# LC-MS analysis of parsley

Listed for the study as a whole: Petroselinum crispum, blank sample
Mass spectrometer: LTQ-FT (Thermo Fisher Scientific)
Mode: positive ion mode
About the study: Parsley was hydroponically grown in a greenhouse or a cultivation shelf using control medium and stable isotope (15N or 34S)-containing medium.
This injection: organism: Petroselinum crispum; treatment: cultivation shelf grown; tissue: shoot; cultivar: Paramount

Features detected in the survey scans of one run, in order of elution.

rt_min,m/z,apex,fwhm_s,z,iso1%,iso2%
49.99,1037.1656,6.6e4,15,1,45,18
49.99,1199.2738,5.0e4,23,1,54,-
49.99,502.6277,3.7e4,17,-,-,-
50.02,1169.2633,1.2e5,23,1,54,-
50.02,614.2916,7.7e4,9,-,-,-
50.02,552.8660,6.8e4,9,-,-,-
50.02,502.6056,4.1e4,9,-,-,-
50.02,789.8032,3.7e4,21,-,-,-
50.05,1285.2750,7.6e4,15,1,61,36
50.08,614.3220,7.1e4,13,-,-,-
50.08,459.2229,6.4e4,17,-,-,-
50.08,691.1096,6.1e4,21,-,-,-
50.08,552.8911,5.7e4,19,-,-,-
50.08,1131.3796,5.2e4,13,1,59,-
50.08,502.6314,3.8e4,19,-,-,-
50.11,614.3107,7.5e4,19,-,-,-
50.11,552.8823,6.6e4,8,-,-,-
50.11,691.0966,6.3e4,21,-,-,-
50.11,741.2036,5.7e4,17,1,53,-
50.14,502.6197,4.4e4,21,-,-,-
50.14,595.2599,4.2e4,19,1,28,-
50.17,665.2082,4.3e4,13,-,-,-
50.17,1225.5377,3.6e4,12,1,65,-
50.24,425.0928,8.9e4,18,1,16,-
50.24,614.3357,6.3e4,13,-,-,-
50.24,552.9036,5.4e4,13,-,-,-
50.24,502.6398,3.8e4,8,-,-,-
50.27,707.2192,6.7e4,15,1,36,11
50.27,537.2181,5.8e4,15,-,-,-
50.27,614.3473,4.3e4,11,-,-,-
50.33,565.1555,5.2e4,95,1,31,-
50.33,763.2455,4.0e4,13,1,36,-
50.36,711.1929,8.6e4,14,1,43,11
50.38,502.6227,3.9e4,24,-,-,-
50.41,552.8879,4.4e4,20,-,-,-
50.45,609.3486,6.6e4,18,1,32,-
50.45,823.2299,4.2e4,17,1,38,-
50.48,552.8814,6.0e4,24,-,-,-
50.48,442.2648,4.6e4,17,1,27,-
50.51,495.2438,1.1e5,15,1,27,-
50.51,1037.2215,8.1e4,13,-,-,-
50.51,989.4813,4.9e4,11,1,42,17
50.51,301.0703,3.7e4,8,-,-,-
50.55,525.1969,9.4e4,13,1,30,-
50.55,339.0922,7.9e4,15,-,-,-
50.55,614.2954,6.5e4,8,-,-,-
50.55,552.8687,5.5e4,10,-,-,-
50.55,691.0806,5.3e4,11,-,-,-
50.58,1067.2316,6.8e4,15,1,62,19
50.60,483.1346,1.4e5,17,1,22,-
50.60,501.1452,1.3e5,15,1,23,-
50.60,637.2706,5.0e4,15,1,29,-
50.60,696.2136,3.7e4,13,-,-,-
50.63,649.2874,9.7e4,15,1,34,-
50.63,691.1114,5.6e4,17,-,-,-
50.73,614.3425,7.3e4,11,-,-,-
50.73,691.1330,5.7e4,8,-,-,-
50.73,763.2452,3.7e4,16,1,52,-
50.76,614.3493,4.6e4,18,-,-,-
50.76,691.1412,3.9e4,13,-,-,-
50.80,659.2718,9.7e4,15,1,38,-
50.80,818.2145,5.6e4,15,1,41,-
50.80,1225.4014,4.5e4,17,1,71,32
50.87,421.2069,9.8e4,15,1,19,-
50.91,552.9043,5.7e4,20,-,-,-
50.91,691.1218,5.4e4,21,-,-,-
50.94,301.0707,1.1e5,21,1,19,-
50.97,610.2347,1.0e5,17,1,28,-
50.97,1199.2737,6.8e4,21,1,63,28
50.97,611.2188,5.5e4,19,1,32,-
50.97,614.3014,4.5e4,10,-,-,-
50.97,1023.2780,4.2e4,17,1,54,-
50.97,1097.1807,3.9e4,12,1,44,17
50.97,552.8745,3.7e4,12,-,-,-
51.04,614.3247,5.7e4,25,-,-,-
51.04,552.8960,4.6e4,25,-,-,-
51.04,697.2707,3.8e4,12,1,43,-
51.07,779.2036,1.1e5,17,1,44,14
51.17,443.1549,4.5e4,18,1,23,-
51.17,851.2615,4.0e4,14,1,37,-
51.20,460.1814,9.5e4,16,1,18,-
51.20,995.3043,4.6e4,32,1,47,20
51.20,425.1443,4.1e4,18,-,-,-
51.20,691.1321,3.8e4,12,-,-,-
51.23,807.3454,1.1e5,14,1,35,13
51.23,614.3506,5.1e4,14,-,-,-
51.23,476.1764,4.4e4,18,1,21,-
51.23,552.9152,4.3e4,14,-,-,-
51.23,691.1441,4.3e4,14,-,-,-
51.30,586.2796,3.7e4,16,-,-,-
51.40,552.9068,5.1e4,24,-,-,-
51.40,767.2034,4.5e4,16,1,39,-
51.40,695.2927,4.0e4,18,1,32,-
51.47,693.2770,4.2e4,30,-,-,-
51.56,935.3192,7.9e4,14,1,47,21
51.60,631.2024,6.8e4,18,1,35,-
51.66,888.4294,6.3e4,16,1,29,-
51.66,719.2189,3.9e4,19,1,50,-
51.70,614.3121,8.5e4,17,-,-,-
51.70,691.1056,6.9e4,12,-,-,-
51.70,902.3818,5.4e4,19,1,54,-
51.70,502.6224,5.1e4,14,-,-,-
51.70,663.3033,4.5e4,14,-,-,-
51.73,876.4281,1.2e5,12,2,82,-
51.73,1088.5458,1.0e5,12,2,98,-
51.73,293.1959,9.5e4,16,1,14,-
51.73,295.1024,9.3e4,16,1,18,-
51.73,1113.5560,7.5e4,10,1,66,-
51.73,574.3073,6.5e4,12,1,27,-
51.73,1080.5600,6.3e4,12,2,95,-
51.73,444.2118,6.3e4,17,2,50,-
51.73,1290.7285,5.3e4,16,1,75,-
51.73,447.2200,3.8e4,17,1,36,-
51.73,861.4498,3.7e4,12,2,79,-
51.76,664.3138,1.2e5,16,2,72,-
51.76,656.3275,9.5e4,16,2,61,-
51.76,871.4518,8.2e4,16,1,47,-
51.76,953.4094,7.7e4,10,1,28,-
51.76,868.4441,7.7e4,14,2,68,-
51.76,887.4257,7.5e4,16,-,-,-
51.76,614.3230,7.1e4,10,-,-,-
51.76,552.8920,7.0e4,8,-,-,-
51.76,265.0919,6.9e4,12,-,-,-
51.76,427.1446,6.5e4,14,-,-,-
51.76,998.5400,5.1e4,12,1,42,-
51.76,1300.6599,4.5e4,12,2,105,-
51.76,502.6300,4.4e4,10,-,-,-
51.76,719.3336,4.4e4,14,-,-,-
51.76,1088.0421,4.0e4,12,-,-,-
51.76,789.8359,3.6e4,19,-,-,-
51.80,452.1980,8.0e4,17,2,42,-
51.80,614.3384,6.5e4,13,-,-,-
51.80,691.0949,6.4e4,25,-,-,-
51.80,873.4276,6.2e4,17,1,51,38
51.80,552.9057,6.2e4,11,-,-,-
51.80,463.1942,5.8e4,19,-,-,-
51.80,1045.2479,4.9e4,21,1,48,21
51.83,963.2566,3.9e4,13,1,55,-
51.89,1022.5026,7.3e4,11,1,47,-
51.92,581.2443,9.8e4,15,1,28,-
51.92,699.2865,4.5e4,13,1,32,-
52.01,466.2647,1.2e5,18,1,29,-
52.01,449.2382,7.4e4,16,1,26,-
52.01,552.8959,4.9e4,22,-,-,-
52.15,429.1391,4.6e4,17,1,16,-
52.15,614.2902,3.7e4,10,-,-,-
52.19,639.2860,1.3e5,14,1,29,-
52.19,665.1715,6.4e4,14,1,33,-
52.19,552.8766,5.3e4,32,-,-,-
52.22,656.3125,6.7e4,14,1,29,-
52.22,483.1344,6.6e4,16,1,17,-
52.29,529.2579,7.9e4,14,1,23,-
52.38,579.2449,1.2e5,12,1,33,-
52.38,691.1071,3.7e4,26,-,-,-
52.45,552.8984,5.0e4,19,-,-,-
52.49,614.3301,5.5e4,15,-,-,-
52.49,691.1203,4.3e4,8,-,-,-
52.52,781.2185,9.6e4,17,1,33,8
52.52,723.1767,4.2e4,15,1,33,-
52.66,637.1764,7.1e4,15,1,30,-
52.66,614.3432,5.4e4,17,-,-,-
52.66,552.9104,4.8e4,15,-,-,-
52.70,783.2345,5.9e4,15,1,35,-
52.70,614.3547,4.0e4,15,-,-,-
52.73,641.2652,1.2e5,23,1,32,8
52.73,751.2444,1.1e5,15,1,32,12
52.73,614.3097,4.5e4,25,-,-,-
52.73,552.8792,3.9e4,11,-,-,-
52.77,720.1897,4.1e4,19,2,86,-
52.85,466.2645,5.0e4,13,1,32,-
52.85,614.2964,4.8e4,11,-,-,-
52.85,552.8679,4.0e4,9,-,-,-
52.88,865.3496,3.9e4,15,1,50,-
52.91,1099.3492,1.1e5,23,2,125,-
52.94,627.2858,7.8e4,19,1,35,-
52.94,552.8911,4.9e4,21,-,-,-
52.94,691.1078,4.7e4,15,-,-,-
52.94,721.2340,4.2e4,14,-,-,-
52.98,1100.1002,1.0e5,25,-,-,-
52.98,614.3245,5.1e4,14,-,-,-
53.02,1099.0981,4.8e4,23,-,-,-
53.05,851.2607,4.5e4,18,1,44,-
53.05,633.2553,4.4e4,33,1,32,-
53.12,647.2711,5.8e4,16,1,44,-
53.12,614.3338,5.4e4,10,-,-,-
53.15,552.9008,4.6e4,23,-,-,-
53.18,633.2387,3.8e4,12,1,27,-
53.25,509.1653,1.0e5,15,1,30,-
53.33,614.3061,5.3e4,23,-,-,-
53.33,552.8772,4.9e4,19,-,-,-
53.36,691.0922,4.8e4,35,-,-,-
53.40,479.1547,1.2e5,14,1,26,-
53.53,411.0921,5.7e4,22,1,19,-
53.53,614.3253,5.3e4,10,-,-,-
53.53,592.1660,3.7e4,22,1,30,-
53.56,575.1394,1.1e5,25,1,26,-
53.56,552.8948,4.6e4,12,-,-,-
53.63,865.3498,9.4e4,15,1,45,14
53.67,879.2919,7.2e4,16,1,40,16
53.67,614.3178,4.8e4,10,-,-,-
